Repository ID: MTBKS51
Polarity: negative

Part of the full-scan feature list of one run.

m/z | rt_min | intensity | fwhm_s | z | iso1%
711.347 | 10.18 | 2.1e1 | 8 | - | -
170.834 | 10.20 | 7.2e1 | 13 | - | -
675.353 | 10.20 | 5.6e1 | 5 | - | -
172.835 | 10.20 | 4.9e1 | 6 | - | -
174.828 | 10.21 | 2.2e1 | 3 | - | -
134.984 | 10.21 | 9.1e0 | 4 | - | -
129.866 | 10.22 | 9.7e0 | 4 | - | -
122.892 | 10.22 | 8.1e0 | 3 | - | -
115.919 | 10.23 | 4.2e1 | 62 | - | -
174.833 | 10.23 | 2.1e1 | 4 | - | -
521.261 | 10.23 | 1.1e1 | 4 | - | -
160.842 | 10.24 | 6.1e1 | 15 | - | -
100.935 | 10.24 | 1.4e1 | 4 | - | -
199.808 | 10.25 | 4.4e1 | 4 | - | -
241.798 | 10.26 | 7.9e0 | 5 | - | -
127.871 | 10.27 | 4.1e1 | 13 | - | -
174.871 | 10.27 | 1.2e1 | 5 | - | -
117.927 | 10.27 | 2.3e1 | 3 | - | -
159.866 | 10.27 | 1.2e1 | 5 | - | -
178.860 | 10.27 | 8.1e0 | 3 | - | -
178.979 | 10.27 | 7.1e0 | 5 | - | -
115.923 | 10.28 | 3.0e1 | 3 | - | -
177.841 | 10.28 | 9.1e0 | 6 | - | -
397.140 | 10.28 | 8.1e0 | 4 | - | -
721.362 | 10.30 | 3.6e1 | 12 | - | -
649.298 | 10.30 | 1.0e1 | 3 | - | -
593.277 | 10.30 | 8.1e0 | 3 | - | -
170.832 | 10.31 | 6.4e1 | 5 | - | -
102.947 | 10.31 | 1.5e1 | 4 | - | -
162.840 | 10.32 | 5.5e1 | 44 | - | -
199.803 | 10.32 | 3.6e1 | 4 | - | -
676.368 | 10.32 | 2.5e1 | 6 | - | -
145.931 | 10.33 | 1.2e1 | 4 | - | -
164.834 | 10.33 | 2.6e1 | 5 | - | -
713.341 | 10.33 | 1.1e1 | 4 | - | -
162.974 | 10.33 | 8.1e0 | 4 | - | -
316.735 | 10.33 | 7.4e0 | 7 | - | -
711.335 | 10.34 | 2.4e1 | 7 | - | -
100.932 | 10.34 | 1.9e1 | 4 | - | -
339.197 | 10.34 | 1.5e1 | 6 | - | -
